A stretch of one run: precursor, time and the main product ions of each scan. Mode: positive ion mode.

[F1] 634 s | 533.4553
MZ:
533.4550, 282.2788, 299.3048, 226.9511, 281.3000, 531.3194, 530.3456, 531.3966, 283.2924, 232.9974, 531.4855, 85.1007, 531.4442, 214.1382, 252.1315, 321.2885, 158.9638, 320.2568, 90.9782, 96.0454, 176.0362, 484.2237, 352.8032, 475.0638, 80.9475, 233.0344, 282.0686, 353.1840
Relative intensity:
100, 81, 19, 11, 11, 11, 6, 5, 4, 4, 4, 3, 3, 3, 3, 3, 3, 3, 3, 2, 2, 2, 2, 2, 2, 2, 2, 2

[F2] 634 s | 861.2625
MZ:
861.2708, 859.2787, 859.6102, 117.0898, 737.5128, 175.1342, 803.5707, 802.8956, 803.2255, 858.2935, 641.4454, 525.3560, 554.3818, 365.1444, 795.5499, 553.8674, 641.9384, 857.6373, 858.9316, 438.8030, 447.2944, 670.9545, 497.3354, 87.0416, 407.3022, 409.2668, 583.3907, 854.5981
Relative intensity:
100, 27, 15, 9, 9, 8, 8, 8, 8, 7, 7, 6, 6, 6, 6, 5, 5, 5, 5, 5, 5, 5, 5, 4, 4, 4, 4, 4

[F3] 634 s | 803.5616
MZ:
803.5617, 801.5663, 801.9079, 801.2338, 247.8338, 99.0780, 175.1316, 389.2603, 621.4160, 325.2218, 800.5247, 87.0433, 447.2925, 115.0748, 612.9128, 795.5360, 797.5568, 801.4583, 641.4370, 680.4790, 563.3807, 796.5666, 738.4977, 409.2994, 612.4152, 409.2633, 380.2617, 409.7625
Relative intensity:
100, 43, 20, 19, 13, 12, 10, 9, 8, 8, 8, 8, 7, 7, 7, 7, 7, 7, 7, 7, 7, 7, 6, 6, 6, 6, 6, 6

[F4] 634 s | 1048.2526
MZ:
1046.7087, 1045.2446, 1046.2642, 1045.7495, 1044.7285, 1044.2217, 186.1257, 117.0873, 175.1349, 87.0421, 706.4785, 1023.6763, 1045.4907, 1023.7315, 1043.6848, 1046.5940, 570.9081, 1046.1670, 962.2012, 585.3794, 1024.7374, 1045.3615, 1046.4517, 849.5820, 931.3303, 1019.1598, 268.0272, 966.9521
Relative intensity:
100, 28, 27, 27, 19, 15, 9, 6, 6, 6, 5, 5, 5, 4, 4, 4, 4, 4, 4, 4, 4, 4, 4, 4, 4, 4, 3, 3

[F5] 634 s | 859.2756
MZ:
859.2794, 795.5481, 363.9110, 853.5759, 803.5803, 467.3063, 496.3417, 803.2410, 371.2378, 583.3945, 99.0791, 796.5421, 157.1242, 737.4951, 233.1729, 87.0426, 621.4297, 554.8737, 186.1249, 331.2335, 641.4360, 853.6444, 857.6432, 117.0912, 728.5105, 839.0709, 497.3392, 559.5123
Relative intensity:
100, 37, 34, 29, 27, 26, 26, 26, 25, 24, 23, 23, 21, 20, 20, 18, 18, 16, 15, 15, 15, 15, 15, 14, 14, 14, 14, 12

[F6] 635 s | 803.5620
MZ:
803.5601, 801.5743, 800.5474, 801.2283, 612.4191, 795.5520, 801.9095, 467.3061, 233.1805, 496.3302, 525.3580, 554.3738, 117.0901, 438.2950, 795.5043, 186.1241, 447.3129, 331.2147, 800.0133, 175.1328, 641.4360, 108.0845, 244.1704, 158.9654, 389.2550, 99.0800, 799.9121, 525.8665
Relative intensity:
100, 36, 19, 19, 17, 15, 14, 13, 12, 11, 10, 10, 9, 9, 8, 8, 8, 7, 7, 7, 7, 7, 7, 7, 7, 6, 6, 6

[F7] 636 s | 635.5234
MZ:
635.5233, 101.0718, 633.4233, 226.9480, 283.2620, 365.1404, 632.4266, 282.2831, 633.3721, 90.9802, 175.1321, 337.0995, 499.3633, 99.0808, 365.0442, 633.5652, 614.5878, 81.0219, 117.0902, 241.1440, 408.7829, 159.1207, 298.9784, 566.9799, 181.0805, 445.2574, 632.5604, 573.3743
Relative intensity:
100, 12, 6, 6, 4, 4, 3, 3, 3, 3, 3, 2, 2, 2, 2, 2, 2, 2, 2, 1, 1, 1, 1, 1, 1, 1, 1, 1

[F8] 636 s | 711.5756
MZ:
711.5774, 365.1364, 366.1422, 367.1500, 577.4910, 709.5972, 564.3732, 656.6753, 649.4171, 577.4645, 435.9986, 267.2422, 244.1690, 310.9463, 573.3791, 708.6238, 709.4644, 403.2401, 526.3650, 247.1251, 287.1330, 352.0870, 213.0094, 338.1035, 339.2106, 616.3890, 708.4745, 584.2070
Relative intensity:
100, 17, 13, 5, 5, 5, 5, 5, 5, 5, 4, 4, 4, 4, 4, 4, 4, 4, 4, 4, 4, 4, 3, 3, 3, 3, 3, 3

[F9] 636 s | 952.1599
MZ:
952.1653, 949.6976, 157.1200, 949.1920, 950.1736, 291.2342, 117.0884, 838.5519, 81.0292, 821.0991, 215.1627, 950.3792, 280.1579, 874.1055, 931.6470, 831.7394, 99.0830, 948.2962, 145.0882, 178.1223, 235.1508, 931.1218, 588.4145, 860.1984, 872.6184, 184.8890, 827.5791, 932.1447
Relative intensity:
100, 20, 17, 17, 15, 11, 11, 11, 9, 8, 7, 7, 7, 7, 7, 7, 6, 6, 6, 6, 6, 6, 6, 6, 6, 6, 6, 6

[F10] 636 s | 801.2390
MZ:
801.2321, 438.2884, 87.0447, 795.5466, 369.9292, 799.5236, 175.1336, 496.3271, 799.5995, 525.3592, 680.4615, 311.7327, 496.8330, 690.4677, 737.4713, 99.0798, 389.2522, 719.4871, 291.2132, 363.9178, 505.3570, 397.1618, 467.3065, 433.0031, 731.5942, 583.3994, 621.3852, 679.4540
Relative intensity:
100, 41, 38, 38, 37, 36, 34, 33, 33, 32, 31, 30, 30, 30, 30, 30, 30, 30, 27, 27, 27, 27, 27, 26, 25, 25, 25, 25

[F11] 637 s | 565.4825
MZ:
565.4815, 310.3142, 282.2782, 563.3740, 562.3423, 562.3274, 283.2832, 226.9505, 158.9633, 281.2986, 563.3195, 563.4800, 311.3099, 327.2775, 549.5304, 284.2944, 317.9693, 249.1054, 425.1581, 99.0791, 400.9955, 299.3100, 551.4786, 562.8143, 310.2614, 355.1653, 273.1862, 428.7558
Relative intensity:
100, 11, 7, 7, 6, 6, 4, 3, 3, 3, 3, 3, 2, 2, 2, 2, 2, 2, 2, 2, 2, 2, 2, 2, 1, 1, 1, 1

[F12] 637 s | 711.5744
MZ:
711.5756, 365.1400, 366.1440, 709.4935, 284.2692, 709.5613, 324.1928, 709.4504, 457.2936, 371.2253, 559.0475, 367.1343, 577.4779, 320.8005, 476.3302, 142.9297, 207.0535, 340.7296, 344.9078, 337.1017, 708.9850, 408.0251, 542.0336, 640.9063, 686.1088, 292.2399, 403.2520, 708.1647
Relative intensity:
100, 13, 10, 6, 4, 4, 4, 4, 4, 4, 4, 3, 3, 3, 3, 3, 3, 3, 3, 3, 3, 3, 3, 3, 3, 2, 2, 2

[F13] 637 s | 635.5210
MZ:
635.5223, 101.0683, 632.3970, 282.2759, 633.4200, 633.5347, 299.1309, 338.1123, 226.9325, 283.2695, 322.2214, 538.5288, 200.1275, 117.0912, 253.1908, 564.9950, 337.1003, 190.1315, 247.8295, 434.9860, 632.9216, 633.8699, 108.0792, 537.5613, 310.2925, 469.0993, 501.3324, 544.3573
Relative intensity:
100, 19, 10, 6, 6, 5, 4, 4, 4, 3, 3, 3, 3, 3, 3, 3, 3, 2, 2, 2, 2, 2, 2, 2, 2, 2, 2, 2

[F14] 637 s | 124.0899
MZ:
124.0868, 123.0917, 123.9633, 124.0409
Relative intensity:
100, 25, 5, 3

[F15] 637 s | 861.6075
MZ:
861.6006, 859.9462, 859.6130, 859.2758, 87.0445, 853.5900, 641.9294, 313.1992, 853.9536, 857.6152, 233.1701, 438.7876, 496.8309, 409.2641, 583.3891, 159.1368, 351.2258, 81.0332, 612.4340, 699.4752, 859.0654, 612.9016, 175.1297, 496.3331, 803.2280, 429.2895, 803.5493, 447.2914
Relative intensity:
100, 36, 34, 11, 10, 10, 9, 9, 8, 7, 7, 7, 7, 7, 7, 7, 7, 7, 6, 6, 6, 6, 6, 6, 6, 6, 6, 6

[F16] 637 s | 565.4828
MZ:
565.4822, 282.2804, 310.3105, 563.3679, 562.4039, 562.3270, 337.1060, 226.9512, 299.3072, 281.3006, 563.5204, 562.2840, 562.4973, 251.1620, 329.3260, 562.5663, 315.1139, 300.3266, 563.2556, 311.3033, 233.0390, 327.3390, 158.9675, 309.3263, 527.0629, 109.0810, 189.0902, 315.1448
Relative intensity:
100, 14, 9, 6, 5, 4, 4, 3, 3, 3, 3, 2, 2, 2, 2, 2, 2, 2, 2, 2, 2, 2, 1, 1, 1, 1, 1, 1

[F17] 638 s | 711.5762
MZ:
711.5731, 366.1374, 365.1420, 709.5203, 331.2264, 115.0791, 708.4507, 330.2120, 703.5649, 185.1080, 223.1389, 137.1048, 204.0637, 455.2664, 261.0777, 287.1846, 336.9860, 520.9555, 695.4150, 708.7368, 226.9489, 399.2161, 578.4918, 215.1465, 259.0817, 501.3339, 226.8969, 305.0852
Relative intensity:
100, 18, 8, 6, 6, 6, 5, 4, 4, 4, 4, 4, 4, 4, 4, 4, 4, 3, 3, 3, 3, 3, 3, 3, 3, 3, 3, 3

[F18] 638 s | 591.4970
MZ:
591.4973, 588.5591, 588.8896, 310.3111, 589.3708, 589.4219, 589.5478, 587.5478, 102.0743, 538.7328, 573.4286, 262.2498, 103.0761, 519.3433, 588.5013, 588.3907, 155.0650, 315.2198, 551.3292, 542.9939, 221.0501, 165.0495, 244.1315, 531.2468, 588.4449, 589.8303, 210.9982, 311.3134
Relative intensity:
100, 39, 24, 22, 22, 14, 14, 11, 10, 10, 10, 10, 9, 9, 9, 8, 8, 8, 8, 7, 7, 6, 6, 6, 6, 6, 6, 6

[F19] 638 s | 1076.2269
MZ:
1076.2290, 1073.7449, 1073.2441, 1074.2606, 87.0472, 355.0747, 495.0266, 203.1253, 1073.8655, 314.2049, 371.0901, 261.1817, 356.0757, 390.9701, 793.6045, 299.0624, 852.5745, 145.0868, 341.1850, 389.2533, 1040.3154, 1053.2424, 175.1436, 324.9808, 1053.7131, 1073.1766, 411.9334, 900.6407
Relative intensity:
100, 38, 38, 34, 13, 11, 9, 8, 8, 7, 7, 7, 7, 7, 7, 6, 6, 6, 6, 6, 6, 6, 6, 6, 6, 6, 6, 6

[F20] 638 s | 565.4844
MZ:
565.4799, 310.3080, 282.2813, 562.3239, 327.3383, 281.2945, 563.3796, 283.2791, 226.9442, 337.1041, 479.2881, 159.0179, 563.5128, 143.1136, 190.8997, 563.3306, 133.0850, 87.0442, 90.9750, 200.9548, 135.9687, 396.9810, 512.3743, 99.0786, 409.2596, 140.0701, 442.9557, 526.9948
Relative intensity:
100, 13, 9, 5, 5, 4, 4, 2, 2, 2, 2, 2, 2, 2, 2, 2, 2, 2, 2, 2, 1, 1, 1, 1, 1, 1, 1, 1

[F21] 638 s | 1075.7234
MZ:
1075.7288, 1073.2412, 1073.7368, 87.0425, 1053.7134, 371.1045, 1073.3795, 1072.2074, 244.1710, 355.0720, 374.7671, 765.5020, 909.5873, 325.8970, 503.1078, 1052.6859, 1053.2294, 1054.2400, 1071.2537, 671.6403, 115.9638, 632.3915, 1049.4575, 101.0714, 261.1705, 803.5246, 990.6698, 1047.5482
Relative intensity:
100, 30, 24, 17, 11, 9, 7, 6, 6, 6, 5, 5, 5, 5, 5, 5, 4, 4, 4, 4, 4, 4, 4, 4, 4, 4, 4, 4

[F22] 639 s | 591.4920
MZ:
591.4996, 588.5604, 589.5279, 310.3069, 588.5222, 589.4245, 588.8916, 589.3889, 337.1232, 309.3243, 588.3733, 184.8881, 311.3181, 589.2887, 546.9946, 286.9914, 295.0054, 282.2780, 317.1168, 327.3436, 417.3499, 587.5380, 548.9919, 384.9606, 248.1048, 589.3498, 164.9253, 175.0325
Relative intensity:
100, 16, 13, 13, 12, 9, 7, 7, 6, 5, 5, 5, 5, 4, 4, 4, 4, 4, 4, 4, 4, 4, 3, 3, 3, 3, 3, 3

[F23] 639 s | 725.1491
MZ:
725.1440, 685.4349, 723.5046, 686.4379, 722.5162, 723.1818, 723.5881, 203.1295, 87.0441, 687.4391, 258.1688, 117.0877, 721.5105, 723.4224, 200.1189, 244.1618, 723.2572, 721.8487, 559.3746, 157.1267, 685.1836, 685.3685, 641.4257, 298.1793
Relative intensity:
100, 53, 42, 16, 16, 16, 14, 12, 12, 11, 10, 8, 8, 8, 7, 7, 6, 6, 6, 6, 6, 6, 5, 5

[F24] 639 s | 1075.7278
MZ:
1075.7239, 1073.7362, 1073.2437, 87.0437, 989.6729, 1053.2167, 1052.7247, 355.0616, 203.1269, 284.0239, 157.1189, 1047.7101, 167.0509, 236.2876, 1059.9441, 1072.2758, 258.1652, 974.6532, 81.0363, 1024.2037, 226.0599, 227.1195, 445.1122, 354.9980, 1071.2579, 1074.0646, 456.8617, 1054.4662
Relative intensity:
100, 34, 31, 18, 12, 12, 7, 7, 7, 6, 6, 6, 6, 5, 5, 5, 5, 5, 4, 4, 4, 4, 4, 4, 4, 4, 4, 4

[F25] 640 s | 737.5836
MZ:
735.4560, 737.5902, 186.1361, 603.3834, 735.3175, 365.1384, 244.1504, 433.3000, 455.3177, 734.0406, 337.1068, 568.9415, 689.4669, 711.8179, 149.0805, 734.6005, 271.8333, 331.2258, 488.0012, 734.7916, 734.9979, 363.9133, 419.2638, 458.1856, 337.2009, 734.1663, 341.1903, 387.2357
Relative intensity:
100, 63, 10, 9, 9, 8, 8, 8, 7, 7, 7, 7, 6, 6, 6, 6, 6, 6, 6, 6, 6, 6, 6, 6, 5, 5, 5, 5

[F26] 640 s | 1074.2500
MZ:
1074.2516, 87.0426, 203.1304, 99.0801, 200.1280, 1052.6965, 989.1716, 417.2385, 1071.2437, 1070.7603, 175.1337, 223.0673, 1071.7821, 996.6785, 145.0855, 1045.4501, 1053.2147, 683.9648, 1053.7498, 257.0013, 589.9175, 1016.9937, 81.0279, 371.0912, 399.2478, 357.0747, 957.8289, 967.2874
Relative intensity:
100, 37, 29, 23, 21, 18, 15, 13, 13, 13, 12, 12, 12, 12, 11, 11, 11, 11, 11, 10, 10, 10, 10, 10, 10, 10, 10, 10

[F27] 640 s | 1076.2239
MZ:
1076.2280, 1073.7548, 1073.2568, 1074.2511, 87.0430, 1072.2987, 1053.7217, 81.0309, 1052.7277, 203.1317, 803.5578, 487.3264, 772.5214, 419.2719, 647.4097, 255.1562, 991.0635, 863.5929, 1053.2268, 1074.5131, 1054.7416, 145.0267, 997.1555, 1055.1737, 801.9106, 1012.9870, 1053.6643, 417.2329
Relative intensity:
100, 33, 22, 17, 9, 6, 5, 4, 3, 3, 3, 3, 2, 2, 2, 2, 2, 2, 2, 2, 2, 2, 2, 2, 2, 2, 2, 2

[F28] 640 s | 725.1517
MZ:
725.1525, 685.4360, 723.1573, 87.0427, 723.5027, 686.4485, 663.4611, 721.4994, 81.0293, 687.4349, 319.2145, 718.2870, 145.0836, 439.2036, 117.0907, 337.0988, 658.1245, 721.8571, 392.6692, 439.3161, 286.2486, 325.2103, 429.2822, 273.6977, 587.5479
Relative intensity:
100, 72, 36, 30, 24, 23, 11, 11, 10, 10, 10, 9, 9, 8, 8, 8, 7, 7, 7, 7, 6, 6, 6, 6, 6

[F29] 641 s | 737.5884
MZ:
735.4512, 737.5910, 734.8240, 734.5054, 689.4461, 574.3605, 433.2892, 733.9902, 337.0882, 273.1978, 421.2430, 735.3626, 735.6204, 447.3131, 690.4303, 709.5698, 235.1578, 207.1244, 293.2030, 320.1841, 719.8246, 310.2821, 425.2957, 458.8100, 735.5709, 120.9819, 247.1537, 90.9721
Relative intensity:
100, 79, 16, 11, 11, 9, 8, 7, 7, 7, 7, 7, 7, 7, 7, 6, 6, 6, 6, 6, 6, 6, 6, 6, 6, 6, 6, 5

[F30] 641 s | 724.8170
MZ:
724.8193, 685.4368, 723.1669, 87.0440, 686.4407, 233.1774, 81.0308, 722.5121, 721.5108, 722.1676, 200.1249, 315.2035, 721.5823, 664.4584, 229.1410, 721.6307, 175.1241, 705.4781, 157.1198, 239.1248, 495.2648, 667.1185, 341.1955, 687.4584
Relative intensity:
100, 71, 40, 40, 23, 15, 15, 13, 13, 12, 11, 9, 9, 9, 6, 6, 6, 6, 6, 6, 6, 5, 5, 5

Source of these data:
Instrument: maXis
Run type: blank
Study: Danone fermentation study
Accession: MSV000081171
